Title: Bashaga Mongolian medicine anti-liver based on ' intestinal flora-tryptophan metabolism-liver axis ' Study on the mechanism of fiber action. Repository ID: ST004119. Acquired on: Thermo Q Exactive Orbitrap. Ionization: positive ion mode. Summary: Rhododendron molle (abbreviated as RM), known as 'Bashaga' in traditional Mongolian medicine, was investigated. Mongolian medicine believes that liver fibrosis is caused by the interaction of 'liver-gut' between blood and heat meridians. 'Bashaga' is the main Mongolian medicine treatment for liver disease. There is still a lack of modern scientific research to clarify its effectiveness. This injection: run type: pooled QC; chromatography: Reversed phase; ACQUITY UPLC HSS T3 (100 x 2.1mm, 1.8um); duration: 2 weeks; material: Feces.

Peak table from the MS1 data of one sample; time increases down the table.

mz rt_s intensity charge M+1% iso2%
219.1743 663 8.6e5 - - -
231.2110 663 7.7e5 - - -
245.2262 663 7.4e5 - - -
247.2058 663 7.3e5 - - -
109.1017 663 7.2e5 - - -
163.1483 663 6.7e5 - - -
161.1327 663 6.6e5 - - -
423.3622 663 6.6e5 - - -
147.1169 663 6.0e5 - - -
149.1327 663 4.8e5 - - -
123.1171 663 4.1e5 - - -
411.3258 663 3.0e5 - - -
798.5571 666 2.3e6 - - -
803.5117 666 2.3e6 - - -
203.1797 666 2.1e6 - - -
580.3506 666 2.0e6 2 75 -
842.5833 666 1.9e6 - - -
847.5387 666 1.8e6 - - -
175.1484 666 1.4e6 - - -
229.1951 666 1.3e6 - - -
315.2685 666 1.2e6 - - -
191.1795 666 1.2e6 - - -
215.1795 666 9.6e5 - - -
441.3730 666 9.3e5 - - -
611.4280 666 8.3e5 - - -
435.4439 666 8.1e5 - - -
205.1953 666 8.0e5 - - -
631.4540 666 8.0e5 - - -
498.3636 666 8.0e5 - - -
201.1640 666 6.5e5 - - -
629.4379 666 6.1e5 - - -
545.3816 666 5.2e5 - - -
179.1797 666 4.5e5 - - -
476.4103 666 4.3e5 - - -
659.4493 666 4.3e5 - - -
635.4858 666 4.2e5 - - -
499.3406 666 4.1e5 - - -
324.2018 666 3.8e5 - - -
504.4413 666 3.1e5 - - -
432.7690 666 2.9e5 - - -
737.5016 666 2.5e5 - - -
483.3084 668 2.5e6 - - -
284.2948 668 1.6e6 - - -
558.3376 668 1.3e6 - - -
369.2977 668 9.3e5 - - -
429.3364 668 7.7e5 - - -
130.1542 668 7.3e5 - - -
715.4597 668 6.6e5 - - -
661.4068 668 4.9e5 - - -
528.3681 668 3.0e5 - - -
137.0251 668 1.9e5 - - -
511.8335 670 2.3e6 2 68 -
536.3244 670 1.6e6 - - -
445.3312 670 1.5e6 - - -
509.3559 670 1.4e6 2 62 -
430.3311 670 6.9e5 - - -
671.4319 670 4.7e5 - - -
522.8559 670 4.1e5 - - -
577.4105 672 7.7e5 - - -
555.3987 674 9.9e5 1 40 -
846.6142 674 8.8e5 - - -
277.2163 674 3.2e5 - - -
533.3846 676 1.8e6 - - -
802.5878 676 1.6e6 - - -
396.3473 676 1.5e6 - - -
535.8626 676 1.2e6 - - -
354.3367 676 1.1e6 - - -
395.2205 676 9.6e5 - - -
677.4975 676 7.9e5 - - -
462.4631 676 4.6e5 - - -
568.5663 676 4.1e5 - - -
587.4286 676 3.0e5 - - -
498.3277 676 2.6e5 - - -
639.4230 676 1.6e5 - - -
758.5620 678 1.7e6 - - -
513.8494 678 1.6e6 - - -
112.5200 678 6.5e5 - - -
512.3771 678 4.4e5 - - -
297.2424 678 3.5e5 - - -
200.2076 678 2.1e5 - - -
617.4747 681 1.9e6 1 30 -
643.4546 681 1.8e6 1 37 -
692.4936 681 1.6e6 - - -
685.4351 681 1.1e6 1 56 -
584.4224 681 9.8e5 - - -
533.2936 681 9.2e5 - - -
201.2355 681 7.9e5 - - -
589.4469 681 7.2e5 - - -
631.3585 681 6.5e5 - - -
721.5061 681 6.3e5 - - -
132.0353 681 5.8e5 - - -
601.4443 681 5.7e5 - - -
454.3375 681 5.3e5 - - -
489.3572 681 5.0e5 - - -
721.3256 681 4.8e5 - - -
571.3982 681 4.6e5 - - -
657.4340 681 4.6e5 - - -
600.4148 681 4.6e5 - - -
605.4761 681 4.5e5 - - -
591.3342 681 4.2e5 - - -
